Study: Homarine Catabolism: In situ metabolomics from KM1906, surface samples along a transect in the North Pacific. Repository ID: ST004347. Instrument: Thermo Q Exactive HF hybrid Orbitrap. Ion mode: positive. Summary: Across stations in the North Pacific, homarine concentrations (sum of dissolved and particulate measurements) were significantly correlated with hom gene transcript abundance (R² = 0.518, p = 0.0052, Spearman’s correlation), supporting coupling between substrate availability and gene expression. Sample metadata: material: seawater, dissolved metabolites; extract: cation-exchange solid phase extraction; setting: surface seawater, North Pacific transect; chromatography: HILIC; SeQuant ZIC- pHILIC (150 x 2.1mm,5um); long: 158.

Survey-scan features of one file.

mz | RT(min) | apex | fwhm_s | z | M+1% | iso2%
365.104 | 0.13 | 6.4e4 | 6 | - | - | -
140.144 | 0.13 | 5.8e4 | 5 | - | - | -
208.191 | 0.13 | 4.8e4 | 6 | - | - | -
289.249 | 0.13 | 3.4e4 | 19 | - | - | -
66.035 | 0.13 | 3.3e4 | 12 | - | - | -
142.159 | 0.13 | 2.9e4 | 15 | - | - | -
168.158 | 0.15 | 6.4e4 | 4 | - | - | -
68.050 | 0.15 | 5.6e4 | 6 | - | - | -
436.178 | 0.15 | 4.9e4 | 5 | - | - | -
74.263 | 0.15 | 2.9e4 | 6 | - | - | -
312.230 | 0.16 | 5.5e4 | 10 | - | - | -
130.123 | 0.16 | 1.9e4 | 8 | - | - | -
95.019 | 0.18 | 4.1e4 | 18 | - | - | -
73.066 | 0.19 | 7.3e4 | 12 | - | - | -
286.213 | 0.19 | 3.5e4 | 19 | - | - | -
95.069 | 0.19 | 2.8e4 | 16 | - | - | -
84.057 | 0.19 | 2.3e4 | 7 | - | - | -
213.077 | 0.19 | 2.0e4 | 9 | - | - | -
86.080 | 0.19 | 1.6e4 | 13 | - | - | -
521.359 | 0.21 | 7.5e4 | 18 | - | - | -
193.002 | 0.21 | 3.3e4 | 22 | - | - | -
91.051 | 0.21 | 2.9e4 | 69 | - | - | -
358.234 | 0.21 | 2.5e4 | 64 | - | - | -
130.065 | 0.22 | 3.4e4 | 29 | - | - | -
111.989 | 0.22 | 2.2e4 | 6 | - | - | -
416.374 | 0.22 | 1.9e4 | 10 | - | - | -
270.039 | 0.22 | 1.8e4 | 44 | - | - | -
78.956 | 0.25 | 1.9e4 | 55 | - | - | -
709.516 | 0.27 | 2.5e4 | 16 | - | - | -
89.035 | 0.27 | 2.3e4 | 12 | - | - | -
218.212 | 0.27 | 2.3e4 | 13 | - | - | -
178.986 | 0.27 | 2.3e4 | 35 | - | - | -
196.081 | 0.27 | 2.0e4 | 26 | - | - | -
136.062 | 0.27 | 2.0e4 | 19 | - | - | -
191.128 | 0.27 | 2.0e4 | 45 | - | - | -
318.301 | 0.27 | 1.7e4 | 47 | - | - | -
129.091 | 0.27 | 1.6e4 | 12 | - | - | -
141.114 | 0.28 | 7.2e4 | 21 | - | - | -
156.991 | 0.28 | 2.5e4 | 18 | - | - | -
287.121 | 0.28 | 2.1e4 | 62 | - | - | -
159.102 | 0.28 | 2.0e4 | 8 | - | - | -
123.041 | 0.28 | 1.7e4 | 8 | - | - | -
228.123 | 0.28 | 1.6e4 | 17 | - | - | -
144.102 | 0.28 | 1.6e4 | 16 | - | - | -
147.102 | 0.28 | 1.6e4 | 8 | - | - | -
133.097 | 0.28 | 1.5e4 | 10 | - | - | -
136.112 | 0.30 | 2.5e4 | 41 | - | - | -
186.953 | 0.30 | 2.1e4 | 38 | - | - | -
120.081 | 0.30 | 1.9e4 | 8 | - | - | -
215.164 | 0.30 | 1.8e4 | 18 | - | - | -
117.103 | 0.31 | 2.4e4 | 91 | - | - | -
181.015 | 0.31 | 2.0e4 | 9 | - | - | -
227.386 | 0.31 | 2.0e4 | 25 | - | - | -
127.076 | 0.33 | 1.7e4 | 73 | - | - | -
139.988 | 0.35 | 4.1e4 | 51 | - | - | -
105.045 | 0.35 | 3.6e4 | 77 | - | - | -
255.075 | 0.35 | 3.0e4 | 74 | - | - | -
313.176 | 0.35 | 2.3e4 | 22 | - | - | -
288.113 | 0.36 | 5.0e4 | 48 | - | - | -
708.513 | 0.36 | 4.3e4 | 74 | - | - | -
165.139 | 0.36 | 2.5e4 | 12 | - | - | -
172.110 | 0.36 | 2.2e4 | 6 | - | - | -
680.481 | 0.36 | 2.1e4 | 7 | - | - | -
170.154 | 0.36 | 1.8e4 | 16 | - | - | -
153.103 | 0.36 | 1.5e4 | 7 | - | - | -
100.040 | 0.38 | 1.7e4 | 71 | - | - | -
436.343 | 0.39 | 5.9e4 | 94 | 1 | 32 | -
388.212 | 0.39 | 2.9e4 | 16 | - | - | -
208.935 | 0.39 | 1.7e4 | 26 | - | - | -
180.102 | 0.39 | 1.7e4 | 34 | - | - | -
191.111 | 0.41 | 2.3e4 | 24 | - | - | -
354.994 | 0.41 | 2.0e4 | 11 | - | - | -
125.096 | 0.41 | 1.5e4 | 15 | - | - | -
272.138 | 0.41 | 1.5e4 | 7 | - | - | -
105.034 | 0.42 | 1.7e4 | 54 | - | - | -
111.081 | 0.44 | 1.5e4 | 30 | - | - | -
482.406 | 0.44 | 1.5e4 | 15 | - | - | -
275.278 | 0.46 | 2.0e4 | 21 | - | - | -
128.071 | 0.46 | 1.5e4 | 11 | - | - | -
288.254 | 0.47 | 2.2e4 | 12 | - | - | -
141.984 | 0.47 | 2.0e4 | 15 | - | - | -
145.097 | 0.47 | 1.5e4 | 16 | - | - | -
142.086 | 0.49 | 1.5e4 | 13 | - | - | -
141.114 | 0.50 | 7.4e4 | 15 | - | - | -
383.115 | 0.50 | 1.5e4 | 17 | - | - | -
91.030 | 0.53 | 5.6e4 | 62 | - | - | -
251.223 | 0.53 | 1.7e4 | 7 | - | - | -
147.960 | 0.55 | 1.6e4 | 10 | - | - | -
158.094 | 0.58 | 1.8e4 | 11 | - | - | -
478.866 | 0.58 | 1.7e4 | 25 | - | - | -
394.353 | 0.58 | 1.6e4 | 11 | - | - | -
257.071 | 0.58 | 1.5e4 | 15 | - | - | -
258.280 | 0.59 | 1.5e4 | 15 | - | - | -
166.087 | 0.59 | 1.5e4 | 8 | - | - | -
243.055 | 0.61 | 3.3e4 | 67 | - | - | -
123.041 | 0.61 | 1.9e4 | 45 | - | - | -
240.232 | 0.61 | 1.8e4 | 6 | - | - | -
208.170 | 0.61 | 1.7e4 | 54 | - | - | -
263.042 | 0.61 | 1.6e4 | 8 | - | - | -
213.094 | 0.61 | 1.5e4 | 40 | - | - | -
212.033 | 0.63 | 3.7e4 | 81 | - | - | -
680.481 | 0.63 | 2.1e4 | 45 | - | - | -
493.328 | 0.63 | 1.8e4 | 50 | - | - | -
354.994 | 0.63 | 1.8e4 | 15 | - | - | -
322.911 | 0.64 | 1.7e4 | 28 | - | - | -
172.133 | 0.64 | 1.7e4 | 13 | - | - | -
262.238 | 0.64 | 1.6e4 | 18 | - | - | -
84.058 | 0.66 | 2.9e4 | 42 | - | - | -
262.144 | 0.66 | 1.8e4 | 73 | - | - | -
88.022 | 0.66 | 1.7e4 | 76 | - | - | -
249.185 | 0.66 | 1.5e4 | 34 | - | - | -
96.056 | 0.71 | 3.3e4 | 24 | - | - | -
85.052 | 0.71 | 2.2e4 | 21 | - | - | -
117.066 | 0.71 | 1.9e4 | 58 | - | - | -
105.070 | 0.71 | 1.6e4 | 28 | - | - | -
136.062 | 0.71 | 1.6e4 | 10 | - | - | -
164.107 | 0.71 | 1.5e4 | 19 | - | - | -
77.039 | 0.72 | 2.1e4 | 16 | - | - | -
188.027 | 0.72 | 1.6e4 | 33 | - | - | -
107.061 | 0.74 | 2.4e4 | 26 | - | - | -
261.144 | 0.74 | 2.1e4 | 32 | - | - | -
185.154 | 0.74 | 1.5e4 | 53 | - | - | -
120.056 | 0.75 | 2.5e4 | 20 | - | - | -
125.082 | 0.75 | 1.9e4 | 73 | - | - | -
371.327 | 0.75 | 1.8e4 | 71 | - | - | -
70.041 | 0.75 | 1.5e4 | 6 | - | - | -
141.113 | 0.77 | 5.9e4 | 5 | - | - | -
383.115 | 0.77 | 2.7e4 | 12 | - | - | -
157.097 | 0.77 | 1.8e4 | 20 | - | - | -
170.154 | 0.77 | 1.8e4 | 57 | - | - | -
120.081 | 0.77 | 1.6e4 | 31 | - | - | -
216.067 | 0.77 | 1.5e4 | 45 | - | - | -
141.091 | 0.77 | 1.5e4 | 13 | - | - | -
89.080 | 0.78 | 6.1e4 | 91 | - | - | -
73.040 | 0.78 | 1.7e4 | 42 | - | - | -
384.146 | 0.80 | 2.4e4 | 65 | - | - | -
166.144 | 0.80 | 2.2e4 | 18 | - | - | -
208.181 | 0.80 | 1.7e4 | 59 | - | - | -
310.062 | 0.80 | 1.6e4 | 29 | - | - | -
213.065 | 0.82 | 1.9e4 | 79 | - | - | -
227.378 | 0.83 | 2.1e4 | 19 | - | - | -
82.066 | 0.83 | 1.9e4 | 37 | - | - | -
464.374 | 0.83 | 1.5e4 | 17 | - | - | -
208.128 | 0.85 | 4.5e4 | 50 | - | - | -
126.066 | 0.85 | 1.8e4 | 21 | - | - | -
153.128 | 0.85 | 1.6e4 | 16 | - | - | -
382.877 | 0.85 | 1.5e4 | 26 | - | - | -
338.057 | 0.86 | 2.4e4 | 64 | - | - | -
153.077 | 0.86 | 1.8e4 | 26 | - | - | -
112.113 | 0.86 | 1.8e4 | 38 | - | - | -
228.123 | 0.86 | 1.5e4 | 20 | - | - | -
166.050 | 0.86 | 1.5e4 | 27 | - | - | -
140.082 | 0.88 | 1.6e4 | 11 | - | - | -
227.374 | 0.89 | 1.8e4 | 12 | - | - | -
166.087 | 0.91 | 1.6e4 | 10 | - | - | -
136.062 | 0.91 | 1.6e4 | 14 | - | - | -
226.211 | 0.91 | 1.5e4 | 6 | - | - | -
88.051 | 0.92 | 2.7e4 | 43 | - | - | -
142.997 | 0.92 | 1.9e4 | 21 | - | - | -
394.353 | 0.92 | 1.7e4 | 15 | - | - | -
275.278 | 0.92 | 1.5e4 | 42 | - | - | -
235.081 | 0.94 | 2.3e4 | 36 | - | - | -
218.212 | 0.94 | 1.8e4 | 56 | - | - | -
536.166 | 0.95 | 2.6e4 | 84 | - | - | -
77.039 | 0.97 | 2.8e4 | 32 | - | - | -
227.201 | 0.99 | 1.8e4 | 49 | - | - | -
156.139 | 1.00 | 4.9e4 | 49 | - | - | -
339.088 | 1.00 | 2.5e4 | 94 | - | - | -
82.066 | 1.00 | 1.7e4 | 7 | - | - | -
437.346 | 1.00 | 1.6e4 | 10 | - | - | -
420.333 | 1.00 | 1.6e4 | 36 | - | - | -
141.984 | 1.02 | 1.7e4 | 43 | - | - | -
304.176 | 1.02 | 1.5e4 | 18 | - | - | -
397.167 | 1.03 | 2.1e4 | 27 | - | - | -
125.096 | 1.03 | 2.0e4 | 16 | - | - | -
334.311 | 1.03 | 1.7e4 | 35 | - | - | -
474.894 | 1.05 | 2.6e4 | 109 | - | - | -
330.264 | 1.05 | 1.5e4 | 35 | - | - | -
184.038 | 1.06 | 2.4e4 | 44 | - | - | -
170.118 | 1.06 | 1.7e4 | 10 | - | - | -
447.348 | 1.06 | 1.5e4 | 15 | - | - | -
158.097 | 1.08 | 2.2e4 | 36 | - | - | -
422.870 | 1.08 | 1.8e4 | 31 | - | - | -
117.139 | 1.08 | 1.5e4 | 32 | - | - | -
256.059 | 1.09 | 2.8e4 | 46 | - | - | -
160.023 | 1.09 | 2.2e4 | 51 | - | - | -
359.205 | 1.09 | 1.7e4 | 42 | - | - | -
252.025 | 1.09 | 1.7e4 | 8 | - | - | -
334.945 | 1.11 | 2.2e4 | 44 | - | - | -
322.911 | 1.11 | 2.0e4 | 50 | - | - | -
156.102 | 1.11 | 1.8e4 | 38 | - | - | -
183.030 | 1.13 | 2.2e4 | 31 | - | - | -
166.050 | 1.13 | 1.7e4 | 32 | - | - | -
209.154 | 1.16 | 1.7e4 | 10 | - | - | -
227.368 | 1.19 | 2.0e4 | 30 | - | - | -
185.117 | 1.19 | 1.5e4 | 16 | - | - | -
464.375 | 1.20 | 1.6e4 | 25 | - | - | -
411.057 | 1.22 | 2.0e4 | 54 | - | - | -
709.516 | 1.22 | 1.9e4 | 6 | - | - | -
168.946 | 1.23 | 3.5e4 | 36 | - | - | -
